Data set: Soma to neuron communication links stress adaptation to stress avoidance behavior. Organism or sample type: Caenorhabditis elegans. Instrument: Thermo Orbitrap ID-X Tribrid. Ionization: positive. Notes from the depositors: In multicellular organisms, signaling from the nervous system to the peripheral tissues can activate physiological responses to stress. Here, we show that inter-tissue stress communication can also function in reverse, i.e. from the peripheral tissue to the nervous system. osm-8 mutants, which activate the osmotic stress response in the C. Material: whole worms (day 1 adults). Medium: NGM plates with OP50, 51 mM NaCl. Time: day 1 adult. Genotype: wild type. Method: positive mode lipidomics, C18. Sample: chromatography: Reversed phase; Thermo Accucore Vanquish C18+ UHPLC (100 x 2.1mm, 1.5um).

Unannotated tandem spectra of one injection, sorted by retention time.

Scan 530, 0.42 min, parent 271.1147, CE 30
72.985(1000); 75.930(954);
148.040(958); 197.078(920)

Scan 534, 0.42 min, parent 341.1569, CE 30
181.054(365); 209.080(521);
232.908(362); 287.287(373);
341.157(1000)

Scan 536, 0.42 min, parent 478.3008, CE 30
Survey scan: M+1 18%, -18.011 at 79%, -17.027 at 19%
59.060(932); 97.065(1000);
99.044(871); 276.182(724);
397.848(710)

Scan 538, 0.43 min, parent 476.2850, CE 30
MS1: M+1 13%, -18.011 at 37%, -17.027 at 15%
59.060(856); 88.112(1000);
94.954(575); 97.065(630);
99.044(785); 170.090(555);
325.384(510)

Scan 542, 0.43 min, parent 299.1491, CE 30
51.250(910); 63.200(938);
126.492(829); 177.583(1000);
209.394(880)

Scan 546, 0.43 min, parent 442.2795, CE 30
51.250(656); 57.468(526);
59.060(1000); 62.372(588);
82.716(626); 289.879(597);
383.150(587)

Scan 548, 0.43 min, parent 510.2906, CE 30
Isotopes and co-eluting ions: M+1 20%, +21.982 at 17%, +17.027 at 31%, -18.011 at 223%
154.946(778); 200.066(803);
462.343(815); 480.270(1000)

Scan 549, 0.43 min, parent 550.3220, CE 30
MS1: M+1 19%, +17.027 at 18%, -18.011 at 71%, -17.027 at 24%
61.029(878); 158.853(924);
392.239(873); 498.793(1000)

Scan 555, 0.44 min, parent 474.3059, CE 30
53.479(450); 80.328(474);
88.112(1000); 184.421(444);
308.349(518)

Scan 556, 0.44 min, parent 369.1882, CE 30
109.101(1000); 123.041(788);
149.844(831); 183.828(922);
237.113(871); 321.859(822);
369.184(863)

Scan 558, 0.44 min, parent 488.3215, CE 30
71.089(395); 75.087(374);
88.112(1000); 278.853(407);
328.846(478); 373.884(433);
432.086(443)

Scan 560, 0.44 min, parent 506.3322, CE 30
87.962(314); 88.112(1000);
101.058(360); 111.081(305);
188.145(329)

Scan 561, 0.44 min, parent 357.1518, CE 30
50.260(918); 53.592(803);
55.782(1000); 59.060(905);
66.710(884); 92.848(865);
115.184(810)

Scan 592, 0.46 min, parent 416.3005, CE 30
59.060(604); 60.754(376);
88.112(1000); 114.208(359);
120.304(330); 131.358(385);
218.773(429); 222.354(370)

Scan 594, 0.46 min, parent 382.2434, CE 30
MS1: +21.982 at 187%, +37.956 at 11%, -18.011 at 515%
60.981(886); 69.070(851);
97.064(1000); 107.063(899)

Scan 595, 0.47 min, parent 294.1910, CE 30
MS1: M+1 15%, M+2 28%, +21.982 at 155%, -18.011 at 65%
53.915(987); 56.037(933);
60.652(872); 68.028(916);
78.367(1000); 139.338(956);
197.394(994)

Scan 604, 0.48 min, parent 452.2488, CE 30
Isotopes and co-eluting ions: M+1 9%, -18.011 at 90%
88.112(1000); 88.120(592);
324.816(755); 389.123(702)

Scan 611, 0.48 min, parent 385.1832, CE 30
76.919(465); 88.112(690);
97.065(872); 109.065(522);
123.041(1000); 123.080(467);
130.980(546); 137.057(659);
143.037(416); 206.200(457);
261.126(476)

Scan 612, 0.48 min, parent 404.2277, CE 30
59.060(463); 88.112(1000);
99.044(437); 125.059(282)

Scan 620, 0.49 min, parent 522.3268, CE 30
64.900(527); 88.111(1000);
101.059(644); 132.168(504);
165.810(488); 348.728(598)

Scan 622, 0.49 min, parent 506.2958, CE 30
66.966(451); 88.112(1000);
97.065(771); 298.798(540);
472.076(448)

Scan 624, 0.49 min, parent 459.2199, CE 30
59.060(1000); 68.890(511);
84.099(470); 88.112(742);
330.005(435)

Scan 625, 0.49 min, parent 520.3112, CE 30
83.935(592); 88.112(1000);
97.064(788); 123.080(938);
196.138(575); 214.219(612);
401.800(591); 443.758(580)

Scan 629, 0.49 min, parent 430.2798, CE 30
50.199(271); 50.495(286);
66.647(299); 88.112(1000);
94.786(310); 117.436(325);
127.393(313); 138.730(293);
173.419(307)

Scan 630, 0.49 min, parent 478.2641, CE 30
58.079(592); 97.065(1000);
99.044(837); 104.847(597);
111.080(615); 132.833(527);
167.976(676); 428.357(646)

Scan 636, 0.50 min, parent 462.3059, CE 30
59.060(841); 84.097(654);
88.112(1000); 102.128(692);
106.124(546); 169.086(604);
304.790(524)

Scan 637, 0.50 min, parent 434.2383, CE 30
88.112(1000); 99.044(395);
113.060(513); 147.910(290)

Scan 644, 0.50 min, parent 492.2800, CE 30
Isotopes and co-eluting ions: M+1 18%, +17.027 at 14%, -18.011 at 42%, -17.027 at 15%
63.094(986); 97.065(974);
127.899(1000); 251.011(840);
270.837(958)

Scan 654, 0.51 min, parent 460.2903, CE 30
88.112(972); 97.064(516);
99.044(541); 102.127(1000);
119.086(501); 123.080(625);
217.770(528); 302.316(479);
452.218(597)

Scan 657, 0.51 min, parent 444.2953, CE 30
52.390(411); 53.208(418);
61.312(421); 86.921(404);
88.112(1000); 97.065(489);
197.315(398); 273.602(491)

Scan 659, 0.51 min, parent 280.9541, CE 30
56.008(115); 56.065(115);
66.030(135); 96.927(122);
104.992(1000); 108.124(118);
121.101(148); 123.081(170)

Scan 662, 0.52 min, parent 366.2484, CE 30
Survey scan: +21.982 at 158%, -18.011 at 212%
97.065(969); 190.964(771);
210.103(833); 345.326(1000)

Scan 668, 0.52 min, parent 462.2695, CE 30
88.112(1000); 97.065(621);
101.059(445); 102.127(519);
113.060(471)

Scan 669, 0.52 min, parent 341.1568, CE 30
60.962(532); 97.064(640);
133.168(523); 209.079(694);
244.019(537); 281.265(500);
341.153(1000)

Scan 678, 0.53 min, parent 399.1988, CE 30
55.405(936); 60.303(1000);
62.427(876); 88.144(970);
91.630(860); 95.802(922);
112.286(803); 127.281(965);
195.510(909); 203.589(938)

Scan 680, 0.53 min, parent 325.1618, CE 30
50.482(418); 77.231(407);
80.262(443); 82.550(393);
121.101(461); 325.163(1000)

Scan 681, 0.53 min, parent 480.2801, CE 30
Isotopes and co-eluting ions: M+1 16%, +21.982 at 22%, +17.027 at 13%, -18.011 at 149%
52.887(882); 55.354(969);
62.769(925); 136.133(1000);
182.474(842)

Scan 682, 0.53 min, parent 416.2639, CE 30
64.722(388); 85.260(376);
88.112(1000); 94.192(416);
108.723(320); 139.992(353);
341.586(375)

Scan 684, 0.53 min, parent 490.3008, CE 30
59.060(527); 83.012(375);
88.112(1000); 97.065(588);
120.869(312); 366.180(343);
373.061(334)

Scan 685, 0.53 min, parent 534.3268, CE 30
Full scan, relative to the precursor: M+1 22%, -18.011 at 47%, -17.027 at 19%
88.112(1000); 97.064(843);
102.127(718); 176.894(652);
368.069(715); 419.393(650)

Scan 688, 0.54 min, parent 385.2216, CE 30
88.112(1000); 97.064(648);
109.065(562); 123.042(785);
123.081(559); 137.058(521);
311.737(455); 366.895(480)

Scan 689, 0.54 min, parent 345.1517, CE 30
59.060(932); 104.993(616);
123.042(1000); 197.080(645);
262.981(816)

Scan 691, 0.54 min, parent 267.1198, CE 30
63.931(578); 166.848(513);
169.086(1000); 267.120(798)

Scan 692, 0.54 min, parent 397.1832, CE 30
52.926(792); 95.085(773);
145.084(736); 162.977(766);
308.036(736); 397.188(1000)

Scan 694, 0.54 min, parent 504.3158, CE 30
88.112(1000); 89.646(509);
97.064(668); 112.368(523);
127.445(464); 134.470(518);
159.534(518); 164.566(500)

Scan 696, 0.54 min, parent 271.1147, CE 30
50.436(745); 77.428(792);
98.313(745); 101.495(810);
109.101(1000); 113.920(831);
134.737(954); 147.549(857);
177.128(913); 193.440(761)

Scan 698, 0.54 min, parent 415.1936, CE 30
88.112(524); 98.063(421);
119.086(1000); 123.042(472);
204.255(462); 209.078(485)

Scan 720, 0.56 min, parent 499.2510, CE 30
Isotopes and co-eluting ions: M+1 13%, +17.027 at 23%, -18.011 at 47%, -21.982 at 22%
59.143(679); 77.807(820);
98.386(802); 123.042(1000);
188.006(667); 340.840(836)

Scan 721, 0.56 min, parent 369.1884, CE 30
118.874(830); 123.041(897);
123.081(930); 164.086(819);
194.959(852); 209.080(1000);
237.107(802)

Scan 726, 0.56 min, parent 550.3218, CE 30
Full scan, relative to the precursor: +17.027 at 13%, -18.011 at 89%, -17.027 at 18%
72.180(991); 91.426(974);
212.874(985); 219.497(1000)

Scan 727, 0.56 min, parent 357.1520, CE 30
59.060(861); 145.155(726);
197.076(947); 209.079(1000);
253.963(742)

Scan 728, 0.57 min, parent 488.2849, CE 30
84.082(322); 88.112(1000);
111.043(306); 111.082(324)

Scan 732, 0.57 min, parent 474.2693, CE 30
61.753(522); 75.646(442);
88.112(1000); 352.805(473)

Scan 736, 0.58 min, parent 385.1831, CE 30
63.038(685); 88.112(868);
97.065(778); 109.065(1000);
123.042(975); 187.845(615);
318.865(580)

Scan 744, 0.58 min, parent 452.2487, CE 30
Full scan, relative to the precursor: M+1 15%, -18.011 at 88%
63.071(1000); 73.995(689);
97.065(947); 133.085(814);
234.130(757); 241.931(706);
250.789(745); 258.766(873);
423.400(831); 442.357(795)

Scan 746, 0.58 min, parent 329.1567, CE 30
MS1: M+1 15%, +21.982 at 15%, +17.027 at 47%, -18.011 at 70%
72.986(614); 87.011(513);
88.051(563); 97.065(739);
109.953(586); 183.063(783);
243.794(577); 255.121(679);
329.158(1000)

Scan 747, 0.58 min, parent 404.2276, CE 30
88.112(1000); 97.065(599);
99.044(403); 102.128(292);
113.059(392); 149.865(343);
197.840(305); 355.266(338);
382.832(322)

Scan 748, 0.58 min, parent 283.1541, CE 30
50.964(326); 55.085(335);
89.060(1000); 97.065(454);
104.992(814); 109.101(499);
123.081(657); 133.086(599);
265.141(348); 283.152(531)

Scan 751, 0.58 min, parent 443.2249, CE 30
64.713(745); 72.174(817);
110.530(780); 123.257(938);
175.482(907); 251.436(784);
315.835(1000); 332.652(751)

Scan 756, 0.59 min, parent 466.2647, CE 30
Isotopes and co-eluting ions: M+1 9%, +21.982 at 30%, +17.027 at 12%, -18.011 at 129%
75.078(750); 94.111(790);
163.993(754); 239.242(1000);
290.869(819)

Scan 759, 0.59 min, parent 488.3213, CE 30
71.062(357); 88.112(1000);
97.065(450); 113.059(408);
150.922(375); 302.150(365);
383.751(430); 434.187(354);
463.982(369)

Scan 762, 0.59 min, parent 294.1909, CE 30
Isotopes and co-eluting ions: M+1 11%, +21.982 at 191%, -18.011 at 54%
67.461(1000); 69.521(792);
70.628(744); 101.266(827);
137.002(833); 227.712(853)

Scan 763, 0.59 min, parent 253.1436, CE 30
68.890(655); 80.040(466);
109.102(571); 115.076(707);
123.081(795); 137.096(1000);
207.139(527); 218.889(567)
